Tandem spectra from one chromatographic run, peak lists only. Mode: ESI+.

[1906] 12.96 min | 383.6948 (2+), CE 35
524.332:100;
243.023:37;
262.665:22;
525.347:10;
365.734:10;
374.898:9;
215.081:9;
312.265:4

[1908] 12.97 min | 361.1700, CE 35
229.118:100;
343.209:55;
325.274:21;
146.978:14;
342.254:14;
204.061:11;
148.109:9;
201.070:9;
242.098:8;
176.142:7;
261.135:7;
248.210:7;
128.957:6;
214.136:5;
130.048:5;
286.016:5;
344.298:5;
175.071:4;
326.382:4

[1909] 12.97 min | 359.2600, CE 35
147.054:100;
324.166:100;
341.178:91;
175.134:60;
342.144:55;
213.032:35;
185.001:32;
130.050:31;
129.054:27;
260.261:19;
245.260:15;
158.070:11;
212.188:9;
322.006:8;
157.070:7;
246.168:6;
240.084:5;
325.241:5;
277.267:5;
314.245:5;
242.074:4

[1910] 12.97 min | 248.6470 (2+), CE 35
213.017:100;
284.087:90;
267.133:75;
397.302:56;
185.038:46;
266.141:30;
213.986:12;
285.056:11;
398.346:8;
239.934:8;
268.190:7;
186.086:4

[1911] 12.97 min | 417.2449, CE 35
270.185:100;
399.310:87;
253.241:83;
288.339:69;
400.336:45;
382.313:36;
398.380:33;
381.366:17;
287.188:13;
211.142:8;
407.700:8;
271.268:7;
175.103:7;
357.163:7;
312.212:7;
383.360:7;
245.307:5;
268.115:5;
242.236:5;
285.169:4;
225.189:4;
204.168:4

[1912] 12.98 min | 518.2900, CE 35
276.160:100;
500.308:47;
501.394:25;
483.385:11;
499.336:9;
259.247:8;
386.202:7;
403.273:6;
385.296:6;
289.216:5;
482.199:5;
371.276:5

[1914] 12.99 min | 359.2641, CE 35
147.054:100;
324.224:57;
341.158:40;
342.165:31;
175.108:29;
130.007:28;
213.090:28;
185.059:23;
128.994:16;
260.270:12;
245.212:5;
158.020:4

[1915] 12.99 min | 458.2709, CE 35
440.360:100;
441.408:34;
211.164:18;
256.138:17;
239.175:16;
371.352:13;
396.430:10;
228.236:10;
422.438:5;
203.189:5;
423.373:5;
353.359:4;
407.961:4

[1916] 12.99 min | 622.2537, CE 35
324.866:100;
486.948:65;
604.457:37;
603.331:18;
342.855:13;
504.827:11;
586.333:10;
568.438:8;
288.886:6;
538.529:5;
271.009:4;
585.320:4;
557.324:4

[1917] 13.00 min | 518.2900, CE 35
276.272:100;
500.388:43;
501.333:27;
499.504:14;
482.320:8;
483.467:8;
385.318:6;
403.341:6;
259.215:5;
289.221:5;
258.205:4

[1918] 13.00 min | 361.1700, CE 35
343.222:100;
229.057:54;
147.090:40;
325.358:28;
147.998:24;
242.168:22;
128.989:16;
228.178:15;
342.182:15;
214.003:14;
248.160:13;
130.000:12;
230.222:10;
175.055:7;
213.010:7;
130.986:7;
262.200:6;
201.044:6;
176.139:6;
204.006:6;
197.019:5;
186.083:5

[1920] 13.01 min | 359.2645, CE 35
147.071:100;
324.279:42;
213.084:28;
130.075:28;
341.234:23;
128.961:20;
185.080:18;
175.106:17;
342.212:12;
260.319:9

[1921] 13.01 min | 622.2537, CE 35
325.021:100;
486.930:72;
604.354:24;
324.385:14;
342.959:13;
603.375:12;
504.969:9;
568.321:7;
270.974:7;
538.434:6;
306.731:5;
585.239:4

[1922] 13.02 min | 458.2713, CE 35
440.371:100;
441.307:41;
211.190:30;
256.173:29;
239.127:28;
371.365:21;
396.389:15;
228.156:12;
203.054:7;
423.306:7;
439.338:7;
353.355:6;
157.055:6;
302.303:5;
422.353:5;
301.212:5

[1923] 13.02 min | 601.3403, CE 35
583.400:100;
584.497:78;
502.307:21;
356.320:12;
566.427:11;
484.303:8;
338.357:6;
514.334:5;
450.321:5;
467.271:4;
339.292:4;
485.431:4

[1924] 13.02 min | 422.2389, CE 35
276.018:100;
387.289:49;
259.161:35;
147.019:8;
404.254:8;
405.233:7;
165.047:6;
412.960:5

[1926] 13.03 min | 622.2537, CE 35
324.933:100;
486.764:56;
504.849:13;
342.926:12;
604.348:11;
306.870:4

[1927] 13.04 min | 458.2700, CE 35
440.294:100;
441.354:51;
256.239:30;
239.060:27;
211.112:25;
371.293:21;
396.288:14;
228.178:12;
203.126:8;
157.059:8;
353.281:7;
439.215:6;
422.382:6;
423.318:5

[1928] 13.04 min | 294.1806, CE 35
276.156:100;
128.972:41;
231.195:23;
277.199:22;
147.022:7;
259.256:5

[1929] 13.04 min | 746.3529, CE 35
692.342:100;
728.386:39;
710.300:26;
530.400:22;
727.660:7;
368.326:5;
729.457:5

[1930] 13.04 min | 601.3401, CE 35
583.411:100;
584.421:80;
566.456:16;
502.336:15;
356.323:9;
484.374:7;
514.299:6;
339.317:5;
402.454:4;
450.232:4

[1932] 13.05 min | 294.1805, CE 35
276.202:100;
128.980:35;
231.131:24;
277.211:21;
147.044:6

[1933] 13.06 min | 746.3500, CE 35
692.385:100;
728.312:36;
710.400:24;
530.396:23;
729.478:6;
368.352:5

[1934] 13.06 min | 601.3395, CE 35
583.444:100;
584.438:87;
502.374:20;
566.412:13;
484.263:11;
582.497:10;
356.308:8;
514.289:5;
339.215:5;
402.391:4;
372.360:4

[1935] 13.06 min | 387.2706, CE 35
175.165:100;
352.272:70;
370.404:40;
213.006:20;
158.078:11;
185.102:11;
257.214:9;
274.303:8;
351.336:6;
353.298:5;
368.423:5;
217.188:4

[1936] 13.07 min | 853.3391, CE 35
748.375:100;
620.382:49;
835.409:46;
836.453:30;
592.405:12;
596.304:10;
637.539:7;
720.584:5;
817.383:5;
595.329:4

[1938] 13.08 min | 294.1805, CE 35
276.154:100;
128.987:34;
231.139:27;
277.234:20;
147.070:6;
259.055:5

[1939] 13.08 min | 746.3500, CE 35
692.386:100;
728.273:40;
710.403:31;
530.445:24;
729.392:7;
548.281:5;
368.308:4

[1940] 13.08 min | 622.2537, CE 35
324.896:100;
486.985:56;
486.363:13;
325.936:12;
342.890:10;
604.225:9;
487.987:9;
504.757:8;
605.424:6;
288.845:5

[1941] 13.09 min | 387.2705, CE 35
175.122:100;
352.300:48;
370.302:45;
213.093:22;
369.429:21;
185.119:9;
158.047:8;
257.174:8;
327.268:7;
274.273:5

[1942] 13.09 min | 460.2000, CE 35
442.297:100;
441.292:74;
232.190:50;
344.136:49;
242.198:40;
371.308:34;
425.377:32;
443.342:32;
248.224:27;
327.212:16;
424.273:15;
240.219:14;
324.908:13;
345.141:13;
347.299:11;
261.114:10;
230.231:10;
314.175:10;
353.201:10;
212.232:9;
372.400:9;
243.204:8

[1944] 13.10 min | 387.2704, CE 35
175.056:100;
352.198:71;
370.389:51;
213.127:22;
369.427:21;
185.055:14;
158.068:9;
257.287:8

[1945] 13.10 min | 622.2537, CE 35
324.888:100;
486.893:83;
342.812:14;
488.038:11;
325.968:11;
604.310:9;
504.997:7;
605.424:6;
306.842:4;
288.865:4

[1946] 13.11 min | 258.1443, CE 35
168.948:100;
187.058:40;
141.036:13;
240.090:8

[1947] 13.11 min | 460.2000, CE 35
442.294:100;
441.327:73;
232.202:51;
344.077:39;
371.294:35;
248.201:31;
443.399:30;
425.323:29;
242.179:28;
230.256:18;
327.171:18;
424.309:16;
261.196:13;
345.253:12;
372.388:11;
347.251:11;
329.275:10;
240.107:10;
324.944:9;
397.438:9;
243.280:9;
212.175:9

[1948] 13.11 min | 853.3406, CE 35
748.376:100;
835.383:56;
620.383:50;
836.448:38;
592.384:21;
637.486:12;
817.426:7;
730.456:7;
720.448:5;
595.353:5;
371.160:4;
766.506:4

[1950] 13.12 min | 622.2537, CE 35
324.919:100;
486.914:65;
342.963:13;
487.976:12;
324.171:11;
504.718:11;
605.394:10;
325.928:9;
604.258:8;
306.786:6;
486.231:5

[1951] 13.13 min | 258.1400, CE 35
168.921:100;
187.032:38;
141.040:15;
240.102:9

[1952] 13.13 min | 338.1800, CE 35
321.184:100;
320.173:18;
175.165:15;
279.189:14;
206.112:13;
303.227:9;
157.004:9;
243.193:8;
278.175:8;
158.048:5

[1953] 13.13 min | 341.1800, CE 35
244.116:100;
324.277:40;
146.974:12;
194.950:11;
129.994:6;
323.239:6;
322.266:5

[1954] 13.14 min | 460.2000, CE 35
442.299:100;
441.261:75;
344.062:43;
232.121:42;
425.314:29;
443.273:27;
248.157:24;
242.224:24;
371.317:22;
327.213:17;
260.984:15;
212.181:13;
324.968:12;
424.305:12;
345.281:12;
230.231:11;
240.053:10;
329.240:10;
257.230:10;
347.321:9;
372.376:9;
397.315:9

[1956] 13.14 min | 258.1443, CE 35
168.961:100;
187.061:35;
141.048:14;
240.042:8

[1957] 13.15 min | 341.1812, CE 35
244.075:100;
324.284:40;
194.969:14;
147.067:12;
323.293:9;
129.912:6;
125.851:4

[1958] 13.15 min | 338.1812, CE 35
321.192:100;
320.362:28;
279.162:16;
303.252:15;
175.034:14;
206.158:9;
243.177:9;
157.085:7;
278.137:7;
158.012:6

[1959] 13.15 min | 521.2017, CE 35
261.084:100;
504.245:70;
503.299:62;
375.149:56;
244.171:22;
226.004:14;
502.309:12;
485.313:11;
486.222:10;
243.046:9;
226.994:6;
390.334:5;
476.240:5;
512.364:5;
209.060:5;
393.205:5;
406.347:4

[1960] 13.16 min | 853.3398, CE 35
748.359:100;
835.452:56;
620.316:46;
836.393:34;
592.392:17;
637.436:11;
834.701:8;
596.443:6;
817.374:6;
720.473:5;
818.418:5;
595.421:4

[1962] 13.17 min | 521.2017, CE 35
261.113:100;
504.249:79;
503.373:58;
375.209:42;
244.042:20;
225.987:13;
486.210:10;
485.272:10;
502.575:9;
243.115:9;
476.070:8;
393.279:7;
390.267:5;
227.074:4;
209.084:4;
373.196:4

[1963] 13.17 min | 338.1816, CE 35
321.218:100;
320.208:21;
175.029:13;
279.216:12;
206.131:11;
303.328:10;
156.968:8;
243.175:8;
278.316:7;
158.045:4

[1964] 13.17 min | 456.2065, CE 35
438.318:100;
338.224:60;
437.326:54;
402.293:25;
439.330:21;
420.365:21;
372.265:11;
366.430:10;
341.330:9;
411.375:8;
209.126:8;
394.406:8;
342.255:7;
421.305:7;
267.316:6;
377.327:6;
446.771:5;
339.203:5;
309.858:4;
412.412:4;
324.185:4

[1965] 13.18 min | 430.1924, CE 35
412.237:100;
259.147:70;
258.086:67;
283.158:67;
276.167:61;
413.293:49;
395.304:34;
241.019:17;
128.929:9;
373.186:9;
420.946:8;
245.175:6;
384.206:6;
394.343:5;
244.304:5;
284.171:4;
218.244:4

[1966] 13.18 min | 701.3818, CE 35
683.466:100;
487.318:98;
355.343:43;
684.438:18;
666.527:15;
682.765:14;
569.406:10;
551.456:9;
470.427:7;
657.510:6;
226.946:6;
598.345:6;
585.263:5;
665.697:5

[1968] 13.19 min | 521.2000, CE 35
261.096:100;
504.235:68;
503.220:56;
375.099:54;
244.116:15;
226.066:13;
243.119:12;
486.218:9;
485.352:9;
476.259:8;
226.962:6;
390.233:6;
393.322:5;
406.222:4

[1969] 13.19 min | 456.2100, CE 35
438.300:100;
407.357:59;
338.262:42;
439.379:31;
402.403:30;
437.233:30;
264.095:29;
420.224:28;
372.392:24;
446.894:18;
434.866:14;
412.324:13;
447.769:12;
156.063:12;
341.193:11;
337.221:11;
304.000:10;
421.316:10;
339.312:10;
366.030:10;
388.879:9;
323.098:9

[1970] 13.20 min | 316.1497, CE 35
245.195:100;
168.938:79;
141.040:20;
298.051:19;
148.025:13;
226.115:7

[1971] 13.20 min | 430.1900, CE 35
412.234:100;
259.073:60;
258.152:58;
276.144:54;
283.108:49;
413.273:37;
395.298:25;
394.206:8;
420.714:8;
241.067:8;
128.964:7;
245.092:6;
268.177:5;
373.173:5;
421.371:5

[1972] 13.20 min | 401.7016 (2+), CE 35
344.400:100;
335.561:31;
393.181:13;
428.419:7;
244.156:5;
384.474:4

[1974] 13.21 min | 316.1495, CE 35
245.126:100;
168.918:90;
298.140:20;
141.021:19;
148.020:14;
226.072:8

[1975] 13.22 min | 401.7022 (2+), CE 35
344.398:100;
335.549:30;
393.163:15;
428.346:8

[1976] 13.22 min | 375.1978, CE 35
357.269:100;
245.081:59;
339.204:25;
340.247:25;
175.014:24;
158.085:16;
356.374:15;
227.063:12;
358.286:11;
327.228:11;
260.188:10;
262.242:7;
297.288:6;
130.029:5;
345.254:4

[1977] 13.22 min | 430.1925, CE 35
412.243:100;
258.174:79;
259.155:64;
283.156:58;
276.200:54;
413.238:53;
395.223:38;
241.102:12;
421.414:9;
129.000:9;
373.314:8;
245.138:8;
416.279:6;
218.219:6;
284.203:6;
212.977:5;
384.322:5;
244.160:4

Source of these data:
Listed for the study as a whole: food metagenome, blank sample
Instrument: LTQ-FT (Thermo Fisher Scientific)
Run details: organism: food metagenome; food: Natto
Project: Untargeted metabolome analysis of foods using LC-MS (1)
